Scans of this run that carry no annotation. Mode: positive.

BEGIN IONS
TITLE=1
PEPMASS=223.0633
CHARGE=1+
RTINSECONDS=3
81.0709 7
89.0611 20
95.0502 8
95.0869 13
99.0455 13
105.0344 5
105.0709 6
111.0813 7
121.1027 6
133.0869 8
137.0971 7
149.0254 33
165.0923 6
205.1239 7
207.0331 5
207.1401 7
209.0143 5
223.0671 100
END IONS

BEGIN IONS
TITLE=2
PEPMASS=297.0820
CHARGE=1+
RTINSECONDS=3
91.0579 31
133.0666 3
142.8141 3
217.1895 3
225.0462 16
229.0053 3
265.0220 4
266.9989 36
268.0032 6
269.0855 2
271.2341 3
272.0570 2
281.0505 38
282.0555 6
283.0019 6
283.0298 100
284.0308 40
285.0334 12
END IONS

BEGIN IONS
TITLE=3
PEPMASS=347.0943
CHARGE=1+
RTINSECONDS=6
211.1024 4
227.0244 7
229.0011 34
230.0033 6
247.0147 9
271.0279 38
272.0325 6
287.0583 100
288.0642 31
END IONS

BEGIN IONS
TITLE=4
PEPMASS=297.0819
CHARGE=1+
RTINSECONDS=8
91.0578 19
107.0502 2
153.0937 2
225.0462 8
265.0232 2
266.9987 31
268.0033 8
281.0560 24
282.0557 10
283.0017 5
283.0297 100
284.0023 3
284.0306 29
285.0296 11
END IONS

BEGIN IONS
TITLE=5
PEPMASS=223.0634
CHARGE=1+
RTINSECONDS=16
89.0611 13
95.0504 4
95.0867 6
105.0348 9
105.0708 8
107.0870 5
119.0871 3
121.0660 5
121.1025 4
123.0816 4
133.1024 3
149.0235 26
153.0557 3
177.0565 8
207.0348 12
207.1404 3
209.0127 5
223.0670 100
END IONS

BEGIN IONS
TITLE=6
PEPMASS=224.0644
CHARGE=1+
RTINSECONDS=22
81.0712 19
89.0606 21
95.0504 16
95.0868 37
99.0452 25
105.0340 65
105.0716 39
109.1027 38
123.0817 17
123.1180 20
137.0976 21
147.0817 14
149.0250 46
149.0977 16
169.1036 21
207.0351 40
207.1411 40
224.0668 100
END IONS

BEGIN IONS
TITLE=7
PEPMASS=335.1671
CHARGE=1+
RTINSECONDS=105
303.1412 100
304.1445 16
305.1465 2
335.1673 44
END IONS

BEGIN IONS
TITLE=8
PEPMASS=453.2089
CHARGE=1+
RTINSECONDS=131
85.0298 2
109.0657 1
123.0441 4
137.0607 2
139.0407 2
151.0403 2
167.0702 4
177.0208 2
181.0494 3
184.0735 3
225.1133 2
273.0757 5
394.2195 3
412.2539 3
425.1316 2
435.2188 7
436.2306 2
453.2096 100
END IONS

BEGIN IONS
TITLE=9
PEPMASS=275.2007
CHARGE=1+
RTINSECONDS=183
93.0703 58
95.0860 57
99.0445 64
107.0858 68
109.0651 52
109.1014 61
119.0857 65
121.1014 62
123.0805 70
125.0961 69
133.1011 59
135.0805 72
135.1169 56
147.1168 65
149.0961 100
215.1271 58
241.1470 55
259.1581 67
END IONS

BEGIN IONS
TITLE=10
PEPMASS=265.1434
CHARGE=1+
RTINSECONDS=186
93.0703 39
95.0496 41
99.0445 91
107.0858 44
109.0651 50
121.0649 37
123.0806 45
135.0805 35
145.1010 36
149.0962 38
151.0753 45
191.1063 39
205.1221 39
231.1380 39
247.1327 38
249.1158 44
249.1522 57
265.1420 100
END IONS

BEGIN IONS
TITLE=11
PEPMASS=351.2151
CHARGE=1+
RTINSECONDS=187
81.0704 5
85.0653 5
93.0703 6
95.0496 6
95.0859 6
99.0444 12
101.0600 5
107.0858 7
109.0651 12
123.0806 8
125.0962 8
127.0755 5
135.0804 5
149.0961 7
153.0909 5
165.0909 5
333.2111 6
351.2203 100
END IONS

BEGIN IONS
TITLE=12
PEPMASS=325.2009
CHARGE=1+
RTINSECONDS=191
85.0289 99
89.0602 42
93.0704 51
95.0496 50
95.0859 46
97.0652 47
99.0444 100
107.0859 62
109.0651 59
119.0857 41
123.0807 63
125.0962 60
135.0804 46
137.0597 67
137.0961 39
153.0910 42
163.0751 56
325.2040 69
END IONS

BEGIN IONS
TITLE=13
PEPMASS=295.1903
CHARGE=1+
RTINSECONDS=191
81.0705 55
93.0703 66
95.0860 77
99.0445 84
107.0859 76
109.0651 100
111.0807 80
123.0806 70
125.0598 56
125.0962 95
127.0754 68
133.0648 59
135.0804 64
149.0961 58
153.0909 88
167.1066 76
209.1170 78
277.1843 71
END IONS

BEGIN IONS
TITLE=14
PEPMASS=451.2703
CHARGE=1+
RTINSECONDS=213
89.0602 5
95.0497 4
95.0859 4
97.1015 4
99.0444 6
107.0859 5
109.0651 4
123.0806 4
125.0962 8
137.0597 5
227.1311 5
245.1421 4
251.1254 5
335.1826 6
343.1744 4
393.2243 6
433.2598 6
451.2684 100
END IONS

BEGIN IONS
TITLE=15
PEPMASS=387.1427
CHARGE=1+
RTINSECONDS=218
81.0704 52
97.0652 41
97.1016 54
99.0444 68
107.0870 55
125.0962 100
137.0597 98
143.0702 80
167.0702 92
167.1066 49
191.0701 52
209.1202 64
227.1309 42
284.2578 82
309.1115 41
337.1061 46
351.2159 98
352.2195 43
END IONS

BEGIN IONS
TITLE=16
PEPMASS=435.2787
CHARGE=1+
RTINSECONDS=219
89.0601 3
95.0496 3
95.0859 4
99.0445 3
107.0858 4
109.0653 3
109.1014 3
123.0806 3
125.0961 5
153.0907 3
167.0701 6
181.0495 3
209.0806 3
251.1248 3
335.1821 6
377.2305 5
417.2661 3
435.2766 100
END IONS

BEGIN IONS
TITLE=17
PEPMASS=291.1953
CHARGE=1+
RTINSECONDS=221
81.0705 66
93.0703 78
95.0859 73
99.0445 78
107.0858 88
109.0650 72
119.0858 68
123.0806 78
125.0963 68
127.1119 58
135.0806 69
143.1065 66
147.1168 63
149.0981 74
205.1254 61
251.0465 100
273.1893 72
275.2048 64
END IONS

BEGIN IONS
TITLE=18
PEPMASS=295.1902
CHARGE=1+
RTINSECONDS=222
81.0705 74
93.0704 88
95.0860 92
99.0444 92
99.0809 65
107.0859 84
109.0651 97
109.1015 60
111.0807 63
121.1013 64
123.0806 62
125.0962 100
127.0755 81
133.1012 63
153.0909 70
167.1065 63
209.1170 75
277.1843 74
END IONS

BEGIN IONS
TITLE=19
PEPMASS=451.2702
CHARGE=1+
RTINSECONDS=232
81.0705 4
93.0704 5
95.0506 5
95.0870 5
99.0445 8
107.0859 6
109.0663 6
109.1015 5
119.0857 4
123.0806 6
125.0962 9
135.0822 4
137.0598 6
149.0961 4
165.0908 6
309.1666 6
433.2574 9
451.2681 100
END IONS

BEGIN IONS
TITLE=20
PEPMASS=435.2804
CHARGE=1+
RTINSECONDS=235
81.0705 8
89.0603 8
93.0703 7
95.0860 9
99.0445 10
107.0859 8
121.1012 7
123.0806 8
125.0963 13
135.0805 7
149.0596 7
153.0909 8
167.0702 10
177.0547 7
209.0805 9
377.2318 9
401.2186 9
435.2786 100
END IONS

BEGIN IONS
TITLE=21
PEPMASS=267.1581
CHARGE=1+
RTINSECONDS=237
81.0704 77
85.0653 70
93.0703 69
95.0496 54
95.0859 86
99.0444 100
99.0809 54
107.0858 82
109.0651 62
111.0443 79
111.0806 61
121.1012 72
123.0806 70
125.0962 57
191.1065 54
209.1174 95
231.1378 67
249.1523 95
END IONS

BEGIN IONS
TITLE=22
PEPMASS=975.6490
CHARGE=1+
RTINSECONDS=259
81.0340 4
95.0497 2
105.0704 2
147.0471 2
240.2319 100
241.2352 23
242.2383 2
343.2951 14
344.2982 4
365.2768 7
END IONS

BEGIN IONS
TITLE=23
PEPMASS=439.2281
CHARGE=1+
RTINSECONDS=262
81.0704 7
89.0602 11
93.0704 8
95.0497 6
95.0859 11
97.1017 9
99.0444 6
107.0858 9
109.1015 10
119.0857 5
123.0807 6
125.0962 11
133.0862 7
133.1012 10
151.1117 7
211.0940 6
253.1432 5
439.2294 100
END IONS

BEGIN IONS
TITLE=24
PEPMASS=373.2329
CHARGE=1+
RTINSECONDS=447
80.9490 5
88.0954 3
89.0608 3
90.9771 77
91.0550 4
109.1025 6
238.9209 4
282.2815 7
306.8752 4
307.9433 4
327.2269 100
328.2350 23
345.8308 4
373.2370 31
END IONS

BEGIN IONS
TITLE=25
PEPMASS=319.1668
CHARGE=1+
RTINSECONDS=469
80.9490 1
89.0610 4
149.0725 2
184.8891 13
198.8403 2
199.8943 1
216.8529 6
234.8639 10
244.8632 2
246.8608 1
254.8479 6
256.8435 12
272.8594 9
273.8616 2
274.8271 2
274.8541 44
278.1420 2
319.1662 100
END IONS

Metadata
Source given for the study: environmental samples
MS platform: Q-Exactive
Preparation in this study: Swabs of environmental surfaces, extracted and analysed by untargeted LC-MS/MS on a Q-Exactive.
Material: environmental swab
Setting: human habitat
Data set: MS Human Habitat Group 2
Repository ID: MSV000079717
